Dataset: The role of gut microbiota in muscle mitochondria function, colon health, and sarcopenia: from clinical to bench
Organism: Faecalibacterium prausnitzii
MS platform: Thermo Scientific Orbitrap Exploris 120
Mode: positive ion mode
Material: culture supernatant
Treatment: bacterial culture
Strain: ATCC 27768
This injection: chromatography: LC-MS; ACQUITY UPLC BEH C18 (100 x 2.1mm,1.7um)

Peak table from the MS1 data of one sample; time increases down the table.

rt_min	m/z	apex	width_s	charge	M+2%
4.14	914.4	2.8e5	4	-	-
4.14	84.9	2.7e5	3	-	-
4.14	750.4	2.6e5	10	-	-
4.14	451.2	2.3e5	4	-	-
4.14	802.0	2.2e5	4	-	-
4.15	504.2	2.9e6	3	1	7
4.15	386.2	2.9e6	3	-	-
4.15	650.3	2.5e6	3	1	13
4.15	1135.5	1.1e6	3	1	19
4.15	400.2	9.1e5	3	-	-
4.15	767.3	8.9e5	3	-	-
4.15	197.1	8.3e5	4	-	-
4.15	629.4	8.3e5	3	-	-
4.15	349.1	7.8e5	3	-	-
4.15	422.2	7.3e5	3	-	-
4.15	322.2	5.4e5	3	-	-
4.15	688.4	5.2e5	5	-	-
4.15	497.2	3.9e5	4	-	-
4.15	578.3	3.8e5	3	-	-
4.15	841.4	3.4e5	3	-	-
4.15	672.4	3.3e5	5	-	-
4.15	509.3	3.1e5	3	-	-
4.15	802.4	2.7e5	5	-	-
4.15	812.4	2.6e5	3	-	-
4.15	537.3	2.4e5	5	-	-
4.15	720.8	2.0e5	6	-	-
4.15	868.4	1.9e5	3	-	-
4.15	865.4	1.9e5	4	-	-
4.16	463.2	3.4e6	3	1	-
4.16	173.0	3.1e6	4	-	-
4.16	657.8	1.8e6	5	-	-
4.16	390.2	1.3e6	3	-	-
4.16	99.0	9.9e5	3	-	-
4.16	221.1	8.0e5	3	-	-
4.16	978.0	6.6e5	3	1	-
4.16	480.2	4.8e5	5	-	-
4.16	834.4	4.3e5	3	1	-
4.16	725.4	3.5e5	5	-	-
4.16	203.1	3.5e5	4	-	-
4.16	475.7	3.3e5	5	-	-
4.16	195.0	3.3e5	3	-	-
4.16	565.2	2.9e5	3	-	-
4.16	571.2	2.8e5	11	-	-
4.16	1003.5	2.7e5	5	-	-
4.16	852.4	2.7e5	6	-	-
4.16	260.6	2.2e5	3	-	-
4.17	362.2	1.6e6	5	-	-
4.17	272.1	1.5e6	3	-	-
4.17	319.2	8.9e5	4	-	-
4.17	260.2	8.0e5	5	-	-
4.17	420.2	7.3e5	5	-	-
4.17	439.1	7.2e5	3	1	-
4.17	310.2	7.0e5	5	-	-
4.17	804.4	6.6e5	5	-	-
4.17	329.2	6.4e5	3	-	-
4.17	977.5	5.7e5	5	1	-
4.17	574.3	5.0e5	5	-	-
4.17	434.2	4.8e5	9	-	-
4.17	301.1	4.4e5	4	-	-
4.17	452.2	4.2e5	5	-	-
4.17	581.3	2.6e5	3	-	-
4.17	786.8	2.3e5	5	-	-
4.17	587.3	2.2e5	4	-	-
4.17	725.9	2.2e5	7	-	-
4.17	681.3	2.2e5	9	-	-
4.17	746.4	2.2e5	6	-	-
4.17	261.7	2.0e5	9	-	-
4.17	652.7	2.0e5	4	-	-
4.19	376.1	3.1e6	3	-	-
4.19	324.1	2.2e6	5	-	-
4.19	430.2	1.7e6	3	-	-
4.19	661.3	1.6e6	3	1	10
4.19	112.1	8.5e5	3	-	-
4.19	483.3	7.8e5	4	1	-
4.19	803.9	7.5e5	4	1	-
4.19	541.3	5.3e5	3	-	-
4.19	344.1	5.2e5	3	-	-
4.19	249.1	4.7e5	3	-	-
4.19	730.3	4.5e5	3	-	-
4.19	348.1	4.4e5	3	-	-
4.19	395.7	3.6e5	7	-	-
4.19	665.3	3.6e5	3	-	-
4.19	398.2	3.1e5	4	-	-
4.19	884.4	3.0e5	3	-	-
4.19	614.3	2.1e5	17	-	-
4.19	733.9	2.1e5	9	-	-
4.20	640.3	2.5e6	3	1	-
4.20	345.2	2.2e6	4	1	-
4.20	683.4	2.1e6	3	1	-
4.20	632.2	1.5e6	3	-	-
4.20	335.1	1.4e6	3	-	-
4.20	302.1	8.0e5	3	-	-
4.20	499.1	6.7e5	3	1	-
4.20	306.2	6.4e5	4	-	-
4.20	869.4	6.2e5	3	1	-
4.20	321.1	4.7e5	3	-	-
4.20	263.7	4.3e5	3	-	-
4.20	849.4	4.1e5	5	-	-
4.20	1010.4	3.5e5	4	-	-
4.20	489.8	3.1e5	4	-	-
4.20	1002.5	2.8e5	3	-	-
4.20	857.9	2.5e5	3	-	-
4.20	673.3	2.2e5	9	-	-
4.20	729.3	2.0e5	3	-	-
4.21	501.7	1.0e6	4	1	-
4.21	895.4	7.8e5	3	1	-
4.21	584.3	7.4e5	7	-	-
4.21	200.1	6.9e5	3	1	-
4.21	73.0	6.7e5	3	-	-
4.21	503.3	6.4e5	8	-	-
4.21	695.2	6.4e5	3	-	-
4.21	874.4	5.7e5	3	1	-
4.21	502.2	5.7e5	7	-	-
4.21	643.3	4.8e5	3	-	-
4.21	449.2	4.7e5	4	-	-
4.21	849.9	3.5e5	4	-	-
4.21	564.2	3.2e5	5	-	-
4.21	463.7	3.0e5	3	-	-
4.21	129.1	2.6e5	4	-	-
4.21	759.4	2.4e5	9	-	-
4.21	553.8	2.0e5	3	-	-
4.21	726.4	2.0e5	9	-	-
4.22	289.2	2.3e6	3	1	-
4.22	315.2	1.7e6	3	-	-
4.22	631.3	1.6e6	3	-	-
4.22	327.7	1.3e6	3	-	-
4.22	433.2	6.8e5	3	-	-
4.22	474.2	5.5e5	7	-	-
4.22	288.2	5.3e5	4	-	-
4.22	395.2	4.3e5	3	-	-
4.22	391.2	4.0e5	3	-	-
4.22	677.3	3.1e5	4	-	-
4.22	1072.5	2.9e5	4	-	-
4.22	367.2	2.9e5	13	-	-
4.22	367.7	2.1e5	3	-	-
4.22	560.8	2.1e5	4	-	-
4.23	546.2	3.3e6	3	1	-
4.23	364.1	2.6e6	4	-	-
4.23	386.2	2.3e6	2	-	-
4.23	440.3	1.0e6	5	1	-
4.23	432.2	8.0e5	8	-	-
4.23	1022.5	6.1e5	3	-	-
4.23	554.3	6.1e5	4	-	-
4.23	152.1	6.0e5	3	-	-
4.23	573.2	5.2e5	3	-	-
4.23	402.2	5.1e5	4	-	-
4.23	328.2	5.1e5	5	-	-
4.23	721.4	4.9e5	5	-	-
4.23	361.7	4.7e5	3	-	-
4.23	731.4	4.6e5	4	1	-
4.23	204.1	4.5e5	4	-	-
4.23	448.2	4.4e5	3	-	-
4.23	331.7	4.4e5	7	-	-
4.23	859.4	4.1e5	5	1	-
4.23	404.2	3.2e5	7	-	-
4.23	689.8	3.2e5	3	-	-
4.23	520.2	3.0e5	5	-	-
4.23	689.3	2.9e5	5	-	-
4.23	536.7	2.5e5	3	-	-
4.23	354.2	2.3e5	3	-	-
4.23	526.3	2.1e5	8	-	-
4.23	590.3	2.0e5	17	-	-
4.24	361.2	1.2e6	4	-	-
4.24	610.3	9.0e5	9	-	-
4.24	372.2	7.1e5	7	-	-
4.24	550.2	6.6e5	2	-	-
4.24	789.9	5.8e5	5	-	-
4.24	568.2	5.4e5	3	-	-
4.24	1054.5	4.9e5	5	1	-
4.24	836.4	4.8e5	3	-	-
4.24	758.4	3.6e5	9	-	-
4.24	541.8	3.4e5	4	-	-
4.24	397.2	3.4e5	9	-	-
4.24	457.2	3.3e5	3	-	-
4.24	314.2	3.3e5	6	-	-
4.24	220.6	3.0e5	9	-	-
4.24	772.4	2.7e5	11	-	-
4.24	889.4	2.5e5	6	-	-
4.24	677.2	2.5e5	5	-	-
4.24	630.0	2.5e5	4	-	-
4.24	466.2	2.3e5	4	-	-
4.24	188.2	2.0e5	10	-	-
4.25	600.3	3.2e6	3	1	-
4.25	471.3	2.6e6	6	1	-
4.25	785.4	2.0e6	4	1	-
4.25	494.3	1.4e6	7	1	7
4.25	406.2	1.4e6	4	-	-
4.25	419.2	1.2e6	3	-	-
4.25	532.3	7.9e5	4	-	-
4.25	857.4	6.8e5	4	1	-
4.25	297.1	2.4e5	3	-	-
4.25	559.8	2.1e5	5	-	-
4.25	668.3	1.9e5	5	-	-
4.26	521.3	2.5e6	3	-	-
4.26	445.2	1.5e6	3	-	-
4.26	521.8	1.2e6	3	-	-
4.26	303.2	1.1e6	5	-	-
4.26	247.7	1.1e6	13	-	-
4.26	1041.5	1.0e6	3	1	-
4.26	405.2	9.8e5	4	-	-
